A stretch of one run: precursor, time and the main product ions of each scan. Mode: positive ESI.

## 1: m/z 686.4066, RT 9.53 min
> 60 % at m/z 686.408.
25–60 % at m/z 641.349.
5–25 % at m/z 184.074; 187.123; 191.180; 375.219; 397.199; 434.149; 449.162; 450.168; 451.177; 500.292; 501.295; 569.349; 624.320; 642.353.

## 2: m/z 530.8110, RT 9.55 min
> 60 % at m/z 375.217.
25–60 % at m/z 376.221.
5–25 % at m/z 163.149; 177.164; 191.180; 201.055; 307.170; 325.181; 337.074; 343.708; 344.209; 350.716; 500.293; 528.256; 529.261.
≤ 5 % at m/z 287.157; 297.185; 357.207; 377.224; 473.221; 475.232; 529.308.

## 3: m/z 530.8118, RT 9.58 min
> 60 % at m/z 375.217.
5–25 % at m/z 163.148; 177.164; 191.180; 201.055; 307.171; 343.708; 350.717; 376.221; 473.221; 475.235; 500.291; 528.258; 529.307.
≤ 5 % at m/z 187.124; 204.103; 287.156; 325.180; 344.209; 351.217; 377.223; 529.264.

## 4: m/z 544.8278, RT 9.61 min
> 60 % at m/z 187.123; 357.723.
25–60 % at m/z 358.225.
5–25 % at m/z 144.082; 191.180; 335.195; 343.707; 344.210; 350.715; 351.218; 358.725; 470.202.
≤ 5 % at m/z 184.073; 188.127.

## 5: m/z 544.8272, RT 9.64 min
> 60 % at m/z 187.123; 357.723.
25–60 % at m/z 191.180; 358.224.
5–25 % at m/z 144.081; 184.074; 188.053; 335.194; 343.707; 344.209; 350.715; 351.218; 358.726; 542.327.

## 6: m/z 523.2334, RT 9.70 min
> 60 % at m/z 523.235.
25–60 % at m/z 244.095.
5–25 % at m/z 184.074; 191.179; 202.048; 226.084; 343.707; 350.716; 521.277.
≤ 5 % at m/z 344.210; 351.217; 357.723; 375.218; 520.341.

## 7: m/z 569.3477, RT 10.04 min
> 60 % at m/z 440.292; 569.349.
25–60 % at m/z 184.074; 191.180; 249.111; 441.295.
5–25 % at m/z 214.145; 248.103; 250.116; 343.708; 344.210; 350.715; 351.216; 550.197; 552.194; 567.224.
≤ 5 % at m/z 442.298.

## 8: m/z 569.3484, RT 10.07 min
> 60 % at m/z 440.292; 569.351.
25–60 % at m/z 184.074; 191.180; 249.112; 441.295.
5–25 % at m/z 135.117; 248.104; 250.117; 343.709; 344.209; 350.716; 550.197; 552.196; 567.223.
≤ 5 % at m/z 246.125.

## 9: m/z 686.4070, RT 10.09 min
> 60 % at m/z 686.408.
25–60 % at m/z 641.351.
5–25 % at m/z 187.123; 191.179; 361.204; 434.151; 449.162; 450.169; 451.176; 500.291; 501.296; 569.350; 624.321; 642.352.

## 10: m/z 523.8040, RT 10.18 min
> 60 % at m/z 184.074.
25–60 % at m/z 343.707.
5–25 % at m/z 104.108; 185.077; 191.180; 202.048; 344.210; 350.715; 351.216; 361.202; 521.263.
≤ 5 % at m/z 86.098; 521.340.

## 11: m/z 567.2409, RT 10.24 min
> 60 % at m/z 567.242.
25–60 % at m/z 295.116.
5–25 % at m/z 104.107; 184.074; 191.180; 195.064; 209.080; 249.111; 281.101; 309.132; 343.708; 344.210; 350.716; 351.216; 381.152; 395.169; 440.292; 550.198; 552.196.
≤ 5 % at m/z 248.103; 296.118; 441.297.

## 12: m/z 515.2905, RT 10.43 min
> 60 % at m/z 324.111; 515.292.
25–60 % at m/z 350.715.
5–25 % at m/z 191.179; 204.126; 323.103; 325.115; 343.707; 344.208; 351.217; 356.101.
≤ 5 % at m/z 188.071; 265.096; 351.719; 513.358.

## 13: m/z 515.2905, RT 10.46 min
> 60 % at m/z 324.111; 515.292.
25–60 % at m/z 350.716.
5–25 % at m/z 188.071; 191.179; 204.126; 323.104; 325.114; 343.707; 351.218.
≤ 5 % at m/z 265.097; 344.209; 351.718; 356.102; 513.354.

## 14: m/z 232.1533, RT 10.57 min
> 60 % at m/z 209.151.
25–60 % at m/z 232.153.
5–25 % at m/z 105.070; 181.137; 210.151; 218.156; 223.148; 223.217.

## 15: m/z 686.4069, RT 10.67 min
> 60 % at m/z 686.408.
25–60 % at m/z 641.351.
5–25 % at m/z 187.123; 191.180; 434.151; 449.163; 450.170; 451.178; 500.292; 569.349; 570.355; 642.356.
≤ 5 % at m/z 624.324; 643.355.

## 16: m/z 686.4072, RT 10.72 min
> 60 % at m/z 686.408.
25–60 % at m/z 641.351.
5–25 % at m/z 184.074; 187.124; 191.180; 434.150; 449.163; 450.169; 451.177; 500.292; 569.353; 642.355.
≤ 5 % at m/z 624.326.

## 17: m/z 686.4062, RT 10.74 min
> 60 % at m/z 686.408.
25–60 % at m/z 641.350.
5–25 % at m/z 184.073; 187.123; 191.179; 434.151; 449.162; 450.168; 451.175; 500.292; 569.350; 624.322; 642.353.

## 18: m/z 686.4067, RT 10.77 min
> 60 % at m/z 686.408.
25–60 % at m/z 641.350.
5–25 % at m/z 184.074; 187.124; 191.180; 434.150; 449.161; 450.170; 451.176; 500.293; 569.350; 642.353.
≤ 5 % at m/z 501.294.

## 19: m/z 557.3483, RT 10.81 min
> 60 % at m/z 191.180; 230.129.
25–60 % at m/z 557.350.
5–25 % at m/z 121.065; 135.117; 192.183; 218.129; 228.113; 231.132; 343.707; 350.715; 365.161.
≤ 5 % at m/z 112.087; 234.087; 366.169; 555.331.

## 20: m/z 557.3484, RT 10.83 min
> 60 % at m/z 230.129.
25–60 % at m/z 191.180; 557.350.
5–25 % at m/z 192.183; 218.130; 228.113; 231.132; 343.707; 350.716; 365.161.
≤ 5 % at m/z 95.086; 135.117; 229.121; 234.088.

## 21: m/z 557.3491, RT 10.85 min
> 60 % at m/z 230.129.
25–60 % at m/z 191.180; 557.350.
5–25 % at m/z 135.117; 192.183; 218.130; 228.113; 231.132; 343.709; 350.715; 365.163.
≤ 5 % at m/z 95.086; 229.121; 555.333.

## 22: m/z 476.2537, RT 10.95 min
> 60 % at m/z 476.255.
5–25 % at m/z 191.180.
≤ 5 % at m/z 135.116; 205.195; 336.700.

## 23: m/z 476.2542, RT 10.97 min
> 60 % at m/z 476.255.
≤ 5 % at m/z 95.086; 104.108; 191.180; 474.378.

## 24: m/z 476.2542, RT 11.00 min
> 60 % at m/z 476.255.
≤ 5 % at m/z 95.086; 104.108; 135.117; 191.179; 205.195; 473.280; 474.261; 474.379.

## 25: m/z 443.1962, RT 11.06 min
> 60 % at m/z 443.196.
≤ 5 % at m/z 121.064; 121.102; 135.117; 184.074; 191.181; 277.141.

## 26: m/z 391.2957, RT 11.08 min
> 60 % at m/z 112.076.
25–60 % at m/z 184.074.
5–25 % at m/z 95.050; 113.079; 140.107; 234.150; 252.197; 391.296.
≤ 5 % at m/z 125.000.

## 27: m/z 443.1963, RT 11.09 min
> 60 % at m/z 443.197.
≤ 5 % at m/z 107.086; 121.065; 121.101; 191.180; 258.112; 277.141.

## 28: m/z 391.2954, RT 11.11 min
> 60 % at m/z 112.076.
25–60 % at m/z 184.074.
5–25 % at m/z 95.049; 113.079; 140.107; 234.150; 252.197; 391.297.
≤ 5 % at m/z 125.000.

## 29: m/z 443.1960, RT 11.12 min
> 60 % at m/z 443.197.
5–25 % at m/z 121.065; 121.102; 191.180.
≤ 5 % at m/z 107.085; 109.101; 258.113; 277.142.

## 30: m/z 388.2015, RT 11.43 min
> 60 % at m/z 388.202.
5–25 % at m/z 184.074; 191.179; 368.220; 386.217.
≤ 5 % at m/z 95.086; 109.101; 194.028.

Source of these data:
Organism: Smenospongia (sponge)
Extract: dichloromethane-methanol (1:1)
Method: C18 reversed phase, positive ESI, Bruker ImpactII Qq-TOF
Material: frozen sponge tissue
Setting: Florida Keys
Study: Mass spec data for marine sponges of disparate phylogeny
